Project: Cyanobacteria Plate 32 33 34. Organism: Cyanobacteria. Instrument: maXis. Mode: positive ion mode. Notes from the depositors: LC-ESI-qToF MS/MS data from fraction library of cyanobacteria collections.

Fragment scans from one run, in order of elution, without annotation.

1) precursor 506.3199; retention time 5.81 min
506.322	100
203.155	45
105.070	23
204.159	16
187.148	9
407.369	7
255.143	6
503.249	5

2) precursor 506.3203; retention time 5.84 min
506.319	100
203.155	32
105.071	17
204.155	7
186.127	6
135.081	5
103.058	5
504.305	4

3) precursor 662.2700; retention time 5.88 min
554.288	100
662.273	87
582.287	39
555.292	31
481.262	29
523.271	19
134.096	19
540.275	17
509.257	17
583.286	15
510.261	12
316.230	11
472.319	11
524.270	10
463.241	10
588.221	9
495.277	9
515.209	9
567.266	8
482.267	8
660.278	7
556.288	7

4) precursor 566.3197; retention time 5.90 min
566.321	100
169.168	79
554.249	72
120.080	56
495.250	55
223.124	51
524.245	50
117.070	49
121.099	43
494.227	42
555.238	41
241.102	38
509.254	37
203.156	36
510.287	36
493.231	32
159.114	31
523.232	31

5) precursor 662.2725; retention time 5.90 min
554.288	100
662.270	87
582.284	36
555.293	33
509.255	22
523.269	22
481.262	20
495.274	19
495.236	13
556.299	12
316.229	11
541.281	11
583.288	11
581.286	11
510.254	11
524.269	10
134.098	9
540.269	8
120.080	8
588.232	7
482.265	7
483.262	7

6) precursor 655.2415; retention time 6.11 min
655.241	100
568.231	73
569.233	35
509.218	33
519.205	15
510.230	9
570.233	9
581.199	8
524.248	8
652.362	8
553.209	8
523.231	8
582.215	7
551.223	6
583.256	6
577.237	6
520.205	6
507.226	5
554.210	5
536.203	5
564.194	5
595.228	5

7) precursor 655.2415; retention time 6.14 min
655.241	100
568.232	44
569.234	26
509.220	21
519.203	11
581.204	10
553.206	9
510.219	9
570.231	6
523.232	6
373.285	5
253.140	5
583.242	4
569.290	4
508.220	4
653.260	4
142.083	4
596.234	4
567.217	4
539.260	3
582.209	3
524.241	3

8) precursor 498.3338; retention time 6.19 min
342.243	100
134.096	94
498.332	77
413.282	24
135.098	21
414.280	16
163.150	15
121.098	9
140.072	9
343.245	9
314.247	9
342.295	7
119.073	6
373.203	6
181.158	5
315.282	5
337.252	4
496.313	4
143.088	4
344.251	4
205.129	4
284.158	3

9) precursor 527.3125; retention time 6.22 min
527.312	100
203.155	24
249.141	17
157.100	14
105.069	13
169.167	11
187.135	9
145.104	9
525.315	9
134.095	8
135.101	8
186.128	7
524.339	7
269.196	7
114.058	6
169.099	6
142.083	6

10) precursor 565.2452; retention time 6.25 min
565.244	100
550.221	30
521.221	28
536.238	20
522.226	19
551.230	13
523.229	12
493.227	11
547.242	10
548.232	8
142.084	6
504.219	6
537.252	6
531.275	6
549.252	5
203.150	4
464.212	4
477.235	4
478.218	4
520.240	3
466.235	3

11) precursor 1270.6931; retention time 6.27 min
565.244	100
566.249	46
567.251	11
342.240	7
689.424	6
728.437	5
565.613	4
690.433	4
499.336	4
498.337	4
703.239	3
343.252	3
186.127	3
571.279	3
529.304	2
729.438	2

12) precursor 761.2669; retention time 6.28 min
761.267	100
649.320	19
593.258	15
681.301	10
569.241	9
650.322	9
474.159	8
538.257	7
347.161	7
621.324	6
398.111	6
530.240	6
682.294	6
639.238	6
484.239	6
403.182	6
526.194	5
594.250	5
565.278	5
277.143	5
552.258	5
531.282	5

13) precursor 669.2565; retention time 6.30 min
669.256	100
582.248	27
567.223	24
553.243	19
554.250	16
583.251	16
667.239	10
568.227	9
565.241	6
539.229	6
555.254	5
533.217	4
511.230	4
537.243	4
580.236	4
552.235	3
584.249	3
505.219	3
495.236	3
540.228	3
523.236	3
566.225	2

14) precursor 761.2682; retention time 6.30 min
761.268	100
649.322	28
593.255	9
398.112	9
639.260	8
650.323	8
527.209	7
400.126	6
295.145	6
476.269	6
484.246	6
583.259	6
681.299	6
475.178	6
426.200	5
531.289	5
569.216	5
627.353	5
715.281	5
472.189	5
598.251	5
565.270	5

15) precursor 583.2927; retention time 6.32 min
583.292	100
493.226	16
142.087	15
581.359	13
111.081	13
568.266	12
555.291	11
570.309	10
120.082	9
494.262	9
271.012	8
508.238	8
188.087	7
131.090	7
203.151	7
170.079	7
449.237	7
581.314	6
580.354	6
415.248	6
482.263	6
481.264	6

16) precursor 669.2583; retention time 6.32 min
669.258	100
582.249	35
567.226	21
553.244	18
554.251	13
583.251	13
568.227	8
565.245	6
539.229	6
555.254	4
511.233	4
533.220	4
584.257	3
667.239	3
540.232	2
566.246	2
518.197	2
534.219	2
523.234	2
505.224	2
537.248	2
495.240	2

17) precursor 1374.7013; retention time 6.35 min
669.255	100
670.258	47
671.257	13
342.242	5
582.248	4
672.269	3
667.238	3
689.421	1
690.431	1
668.236	1
728.421	1
498.322	1
583.256	1

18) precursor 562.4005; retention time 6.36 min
562.401	100
550.219	39
521.218	18
522.229	15
227.120	13
508.254	13
537.248	12
493.226	11
551.215	10
560.261	9
523.227	9
543.424	8

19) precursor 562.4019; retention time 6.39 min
562.403	100
521.221	33
522.226	31
550.218	30
560.333	23
142.083	16
169.175	16

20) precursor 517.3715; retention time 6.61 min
517.370	100
503.272	10
120.082	9
502.271	6
142.082	5
365.180	5

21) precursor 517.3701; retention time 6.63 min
517.371	100
142.087	12
120.078	10
365.189	8
365.686	7
105.068	6
419.285	5
502.768	4
502.271	4

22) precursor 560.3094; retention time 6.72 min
353.175	100
105.071	89
495.271	80
203.156	74
538.258	70

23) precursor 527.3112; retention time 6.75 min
527.310	100
105.069	25
203.152	19
119.086	7
255.184	6
213.168	6
204.158	6
135.027	6
525.300	5
249.143	5
417.325	5
171.115	4
186.130	4
269.202	4
142.084	4
251.132	4
135.077	4
370.320	4

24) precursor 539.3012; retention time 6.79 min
539.301	100
435.252	20
507.274	18
436.258	14
434.248	14
508.274	9
421.238	8
463.282	7
451.245	6
494.267	5
422.242	4
490.270	3
448.255	3
479.241	3
420.234	3
452.252	3
433.229	3
507.372	2
437.260	2
521.283	2
510.262	2
464.289	2

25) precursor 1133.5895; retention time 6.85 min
567.297	100
568.299	45
569.309	14
1131.582	12
257.160	7
461.318	7
539.299	7
661.326	6
567.244	6
189.089	5
1133.588	5

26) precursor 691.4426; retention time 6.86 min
134.096	100
344.258	70
691.441	47
500.345	16
345.263	11
246.113	8
689.339	8
346.262	7
135.097	7
501.353	6
233.125	5
592.270	5
415.296	5
155.178	5
342.245	4
316.267	4
567.290	4
422.153	4
609.272	4
151.072	3

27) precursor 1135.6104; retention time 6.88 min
567.296	100
568.299	46
570.306	12
152.143	10
185.109	10
1135.618	9
163.122	9
1131.587	8
569.302	7
1076.605	7
567.243	7
139.120	6
1132.599	6
659.306	5

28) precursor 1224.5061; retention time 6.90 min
567.297	100
568.300	48
569.298	11
567.795	3
566.280	2
659.311	2

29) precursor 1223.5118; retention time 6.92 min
567.298	100
568.299	44
569.309	19
203.152	6
570.309	5
1219.572	4
567.430	4
258.164	3

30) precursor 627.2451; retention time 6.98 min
627.243	100
625.271	28
540.239	19
505.226	16
494.198	15
467.206	15
567.227	14
496.236	14
413.380	13
539.232	12
454.193	12
475.203	11
468.214	11
409.195	10
575.231	10
477.189	9
524.232	9
119.083	8
395.362	8
201.164	7
203.153	7
411.360	7

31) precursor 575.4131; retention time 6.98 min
575.414	100
120.080	20
219.148	12
562.296	9
142.084	9
414.379	9
395.370	7
413.376	6
212.131	6
395.334	5
573.330	4
485.264	4
562.801	4
563.309	4
548.293	3

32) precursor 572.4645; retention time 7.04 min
371.229	100
569.303	66
570.458	65
570.301	24
372.231	24
133.086	18
177.111	17
572.465	8
423.245	8
553.430	6
265.163	6
481.251	5
568.296	5
283.169	5
495.265	5
496.277	5
373.233	5
221.140	4
554.432	4
422.237	3
480.248	3
424.251	3

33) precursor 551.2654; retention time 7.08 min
551.264	100
371.230	50
533.257	27
549.355	15
523.273	14
177.112	11
451.244	9
133.085	8
524.266	7
548.363	6
461.226	5
421.240	5
547.363	5
549.301	4

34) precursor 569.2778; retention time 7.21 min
569.278	100
567.297	64
423.220	11
421.238	9
496.248	7
494.267	7
479.246	6
541.280	6
481.224	6
395.223	4
424.222	4
422.243	3
480.245	3
497.250	3
468.252	2
371.226	2
120.081	2
495.270	2
142.086	2
453.226	2
465.231	2
538.258	2

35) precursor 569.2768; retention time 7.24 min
569.277	100
567.297	88
421.239	12
423.219	11
479.245	9
494.268	8
496.246	7
541.280	7
422.242	7
481.223	5
424.224	4
371.225	4
395.222	4
142.085	4
495.267	3
453.225	3
497.248	3
482.226	3
169.171	3
542.282	3
409.201	3
468.251	3

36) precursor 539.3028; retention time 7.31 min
539.304	100
435.254	18
421.237	13
507.279	12
434.245	10
508.281	6
479.241	6
436.256	5
105.068	5
509.283	5
438.237	4
451.255	4
494.272	4
420.232	3
433.251	3
407.224	3
495.272	3
496.273	3
422.248	3

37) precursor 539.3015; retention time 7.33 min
539.303	100
435.257	34
507.273	26
421.240	18
434.247	14
451.244	12
508.279	12
436.262	12
105.067	9
157.105	8
422.243	7
477.294	7
479.245	6
134.101	5
495.265	5
419.230	5
494.267	5
492.246	4

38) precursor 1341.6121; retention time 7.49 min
1341.612	100
1321.625	9
1320.636	9
627.331	8
353.170	6
659.325	5
1322.644	5
694.306	5
1337.570	5
1319.633	5
660.322	5
1338.586	5
1339.585	4
275.173	4
613.319	4
628.337	4
1018.466	3
859.379	3
716.285	3
662.324	3
715.279	3
718.267	3

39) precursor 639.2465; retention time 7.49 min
639.245	100
552.237	47
553.241	26
493.221	17
494.229	12
537.215	11
503.209	10
491.225	9
538.217	8
637.264	8
563.220	8
507.199	7
622.278	6
507.236	6
607.228	6
504.214	6
524.239	6
495.233	5
611.249	5
520.207	5
583.246	5
555.248	5

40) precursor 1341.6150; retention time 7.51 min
1341.617	100
1320.638	8
1321.639	7
1319.641	6
715.275	6
627.339	5
462.259	5
662.322	4
1322.630	4
659.317	3
628.344	3
649.325	3
660.309	3
661.317	2
716.282	2
663.325	2
353.169	2
269.188	2
693.297	2
613.326	2
639.242	2
1339.600	2

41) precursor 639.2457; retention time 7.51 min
639.245	100
552.235	48
553.239	16
493.219	15
565.209	12
494.224	10
551.225	7
537.212	5
554.246	5
503.210	5
535.231	5
566.213	4
611.250	4
508.244	4
504.213	4
567.258	4
510.221	4
636.417	4
475.215	3
404.208	3
526.224	3
509.240	3

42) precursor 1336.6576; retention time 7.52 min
1320.634	100
1319.633	95
627.339	61
1321.635	54
659.307	49
462.260	44
1322.633	25
628.337	20
353.171	18
275.177	17
693.294	16
679.288	15
1017.474	14
1018.465	13
661.321	13
463.262	11
660.316	10
416.254	9
276.183	9
859.378	9
631.312	9
315.192	8

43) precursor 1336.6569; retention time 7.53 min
1319.630	100
1320.634	80
627.339	51
462.262	42
1321.637	39
659.312	27
628.340	25
353.171	21
1322.637	20
660.312	14
679.287	14
463.261	13
859.386	13
661.324	13
631.313	11
858.381	11
1017.469	10
1291.637	10
275.176	9
679.793	8
693.306	8
599.340	7

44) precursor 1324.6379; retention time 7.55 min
1320.635	100
1319.633	79
1321.636	61
627.340	49
462.261	45
659.312	32
1322.636	30
353.171	30
628.343	28
660.315	20
661.323	18
463.260	17
275.175	15
315.191	12
693.296	11
1017.471	11
1018.471	10
859.378	10
1019.467	9
331.147	9
1292.642	9
631.315	8

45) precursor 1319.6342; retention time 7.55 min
1319.632	100
627.339	51
462.260	41
659.311	38
353.171	23
628.342	19
661.324	16
660.314	15
1017.465	14
693.298	14
463.262	12
858.378	11
275.175	11
315.193	9
1018.468	8
331.148	8
1291.632	7
631.316	7
859.380	6
1292.640	6
662.329	5
354.174	5

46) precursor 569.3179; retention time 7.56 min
567.296	100
169.169	25
494.262	20
142.087	15
453.132	14
120.079	14
549.261	10
560.820	10
170.081	9
538.286	9
281.206	9
550.255	9
496.257	9
554.313	8
475.763	8
508.275	8
477.243	8
553.313	8
353.175	8
553.799	8
552.325	7
143.084	7

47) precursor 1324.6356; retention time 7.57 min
1320.633	100
1319.630	79
627.338	66
462.259	62
1321.637	61
659.310	49
628.340	42
353.171	41
1322.638	29
660.311	27
661.317	22
463.264	18
1017.464	16
1018.469	15
693.296	14
275.177	14
662.326	12
1019.471	12
858.377	11
631.314	10
315.191	10
331.148	10

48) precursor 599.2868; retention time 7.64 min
599.287	100
597.308	32
453.231	16
511.233	15
596.255	12
526.258	10
567.255	10
483.201	7
120.081	7
170.074	7
439.222	7
597.384	7
454.224	7
444.721	7
203.156	6
512.229	5
451.253	5
525.241	5
527.267	5
540.264	5
142.086	5
188.092	5

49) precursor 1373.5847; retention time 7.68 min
1373.584	100
1352.593	13
716.285	11
715.283	8
681.295	7
353.167	6
649.338	6
747.245	5
629.219	5
463.254	5
682.289	4
1353.602	4
692.272	4

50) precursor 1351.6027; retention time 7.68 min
1351.601	100
627.338	74
462.262	43
628.342	30
353.169	28
725.267	20
275.178	16
315.190	13
1049.433	12
659.309	12
890.352	10
1077.438	10
188.090	10
599.351	9
219.150	9
660.317	9
1051.431	8
1078.435	8
183.101	7
893.362	7
1050.449	7
170.080	7

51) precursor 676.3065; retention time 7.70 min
676.306	100
142.086	63
120.081	57
170.081	38
284.150	27
353.171	24
627.339	14
275.177	11
188.092	10
662.811	10
662.312	10
480.269	9
664.299	8
111.080	8
602.774	8
315.191	8
419.130	8
143.092	8
663.314	7
121.084	6
230.153	6
285.153	6

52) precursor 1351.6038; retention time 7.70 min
1351.602	100
627.341	90
462.261	56
628.343	28
353.171	26
890.350	18
1049.438	17
463.264	16
315.192	15
275.175	14
659.309	11
725.271	10
1323.613	9
1077.434	9
1324.612	8
629.344	8
691.287	8
1050.443	8
692.284	8
354.175	7
661.325	7
891.353	6

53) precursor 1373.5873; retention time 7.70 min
1373.586	100
715.277	7
627.339	7
681.287	6
1354.613	5
1353.611	5
628.341	4
1351.597	3
1352.625	3
462.258	3
682.307	3
649.332	2
747.249	2
717.284	2
650.316	2
696.791	2
1356.606	2
1357.886	2
315.196	2
716.297	1
662.335	1
284.145	1

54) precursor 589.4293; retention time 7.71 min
589.429	100
411.361	19
142.086	5
203.156	4
170.083	4
120.081	4
412.371	4
586.306	3
111.079	3
449.732	3
159.119	3
587.314	3
393.343	2
586.818	2
429.372	2
229.166	2
577.819	2
586.479	2
372.231	2
570.303	2
105.072	2
204.157	1

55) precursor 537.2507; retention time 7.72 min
327.202	100
537.251	49
133.085	14
509.256	12
177.113	9
328.205	8
523.421	5
437.235	4
449.199	3
221.138	3
436.224	3
283.176	2
435.214	2
510.260	2
481.261	2
407.192	2
421.202	2
409.237	2
508.208	2
152.053	1
239.150	1
438.241	1

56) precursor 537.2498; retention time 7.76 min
327.202	100
537.250	40
133.086	15
177.111	14
509.252	7
523.419	6
407.182	6
221.136	5
435.221	5
493.227	4
481.257	4
111.079	4
510.257	4
409.243	3
437.232	3
410.244	3
328.207	3
508.212	3
421.202	3
195.116	3
120.083	3
449.192	3

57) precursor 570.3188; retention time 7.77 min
554.305	100
554.806	78
203.154	52
142.085	39
555.306	37
570.317	35
120.081	31
170.081	22
555.809	20
353.170	9
284.148	8
417.218	8
522.299	7
111.080	7
204.160	6
188.092	6
567.292	6
568.297	6
105.068	5
447.283	5
520.772	5
417.726	5

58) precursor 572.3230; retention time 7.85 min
554.306	100
554.807	59
569.266	47
203.155	42
570.317	38
120.081	35
142.086	29
570.819	24
555.307	23
170.082	20
570.272	16
522.297	13
555.806	12
525.278	8
417.225	7
204.157	7
284.150	7
111.080	7
551.253	7
353.171	7
481.269	6
105.069	6

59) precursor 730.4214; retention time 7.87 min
730.421	100
726.474	11
166.070	8
134.095	7
188.105	7
503.289	7
391.184	6

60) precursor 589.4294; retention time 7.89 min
589.428	100
411.361	57
203.156	27
120.082	25
429.373	15
412.370	14
142.088	12
571.282	10
586.802	10
570.799	9
170.081	9
587.802	8
393.353	7
587.307	7
143.089	7
571.234	7
554.265	6
229.179	6
572.229	6
570.307	6
572.284	5
571.797	5
